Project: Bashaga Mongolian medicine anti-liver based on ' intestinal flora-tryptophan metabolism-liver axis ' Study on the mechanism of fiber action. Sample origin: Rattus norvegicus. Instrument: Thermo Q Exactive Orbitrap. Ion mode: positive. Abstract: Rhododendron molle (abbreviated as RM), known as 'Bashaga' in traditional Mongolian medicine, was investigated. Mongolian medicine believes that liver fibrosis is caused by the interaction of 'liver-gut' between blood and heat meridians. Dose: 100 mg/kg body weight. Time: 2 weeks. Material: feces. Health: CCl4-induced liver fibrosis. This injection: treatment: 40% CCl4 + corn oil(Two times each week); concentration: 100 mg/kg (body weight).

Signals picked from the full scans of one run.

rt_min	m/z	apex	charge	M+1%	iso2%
9.35	209.1898	1.9e6	-	-	-
9.35	396.2191	1.8e6	1	21	-
9.35	466.3051	1.8e6	-	-	-
9.35	191.1793	1.8e6	-	-	-
9.35	157.1223	1.7e6	-	-	-
9.35	396.2039	1.7e6	-	-	-
9.35	135.1168	1.6e6	-	-	-
9.35	139.1117	1.6e6	-	-	-
9.35	118.0654	1.5e6	-	-	-
9.35	536.3792	1.5e6	1	36	-
9.35	143.1067	1.3e6	-	-	-
9.35	241.2160	1.1e6	-	-	-
9.35	121.1014	1.0e6	-	-	-
9.35	129.0911	9.9e5	-	-	-
9.35	450.3573	9.3e5	-	-	-
9.35	125.0962	9.0e5	-	-	-
9.35	223.2055	8.9e5	-	-	-
9.35	123.1170	7.4e5	-	-	-
9.35	600.4306	7.2e5	-	-	-
9.35	437.2216	7.2e5	-	-	-
9.35	481.2920	6.8e5	-	-	-
9.35	515.3706	6.3e5	1	29	-
9.35	199.2057	6.1e5	-	-	-
9.35	115.0756	5.1e5	-	-	-
9.35	524.3707	5.0e5	-	-	-
9.35	151.1481	4.8e5	-	-	-
9.35	137.1324	4.5e5	-	-	-
9.35	329.2683	4.2e5	-	-	-
9.35	107.0859	4.0e5	-	-	-
9.35	165.1638	3.8e5	-	-	-
9.35	111.0808	3.5e5	-	-	-
9.35	491.3732	3.4e5	-	-	-
9.35	378.2088	3.0e5	-	-	-
9.35	437.2461	2.6e5	-	-	-
9.35	111.1171	1.9e5	-	-	-
9.35	475.3414	1.8e5	-	-	-
9.35	505.3503	1.7e5	-	-	-
9.39	436.3393	1.4e6	-	-	-
9.39	427.3208	1.4e6	-	-	-
9.39	385.3462	1.3e6	-	-	-
9.39	349.2945	8.9e5	-	-	-
9.39	305.2684	7.3e5	-	-	-
9.39	327.2505	6.6e5	-	-	-
9.39	371.2764	6.1e5	-	-	-
9.39	372.2894	5.6e5	-	-	-
9.39	415.3027	5.3e5	-	-	-
9.39	366.3212	5.0e5	-	-	-
9.39	349.2732	4.7e5	-	-	-
9.39	429.3734	3.5e5	-	-	-
9.39	345.2037	3.5e5	-	-	-
9.39	492.3773	2.9e5	-	-	-
9.39	191.1065	1.9e5	-	-	-
9.39	433.2923	1.9e5	-	-	-
9.39	679.5371	1.8e5	-	-	-
9.42	455.3516	1.3e6	1	30	-
9.42	556.4049	9.7e5	-	-	-
9.42	405.2993	8.3e5	1	23	-
9.42	417.2996	4.9e5	-	-	-
9.42	473.3619	4.3e5	-	-	-
9.42	438.3439	4.3e5	-	-	-
9.42	458.3310	3.4e5	-	-	-
9.42	132.0352	2.7e5	-	-	-
9.42	435.3467	2.6e5	-	-	-
9.42	558.3843	2.1e5	-	-	-
9.46	189.1637	2.1e6	1	14	-
9.46	443.3518	1.7e6	1	30	-
9.46	203.1430	1.7e6	-	-	-
9.46	357.2786	1.5e6	-	-	-
9.46	175.1481	1.3e6	-	-	-
9.46	259.2054	1.2e6	-	-	-
9.46	457.2923	1.0e6	-	-	-
9.46	133.1012	9.3e5	-	-	-
9.46	231.1742	8.9e5	-	-	-
9.46	215.1792	7.7e5	-	-	-
9.46	193.1588	7.5e5	-	-	-
9.46	205.1587	7.5e5	-	-	-
9.46	207.1743	7.1e5	-	-	-
9.46	375.2891	7.1e5	-	-	-
9.46	201.1637	6.8e5	-	-	-
9.46	457.3291	6.7e5	-	-	-
9.46	531.3657	6.5e5	1	43	-
9.46	339.2678	6.4e5	-	-	-
9.46	161.1324	6.0e5	-	-	-
9.46	173.1325	5.7e5	-	-	-
9.46	177.1274	5.6e5	-	-	-
9.46	159.1168	5.5e5	-	-	-
9.46	147.1167	5.3e5	-	-	-
9.46	187.1481	4.5e5	-	-	-
9.46	217.1586	4.4e5	-	-	-
9.46	379.3354	4.0e5	-	-	-
9.46	119.0858	3.3e5	-	-	-
9.46	271.2054	3.2e5	-	-	-
9.46	131.0855	3.1e5	-	-	-
9.46	515.3341	2.4e5	-	-	-
9.46	445.2770	2.1e5	-	-	-
9.46	509.3837	2.0e5	-	-	-
9.49	245.1898	2.2e6	-	-	-
9.49	607.4537	2.1e6	-	-	-
9.49	203.1794	1.6e6	-	-	-
9.49	385.3098	1.6e6	-	-	-
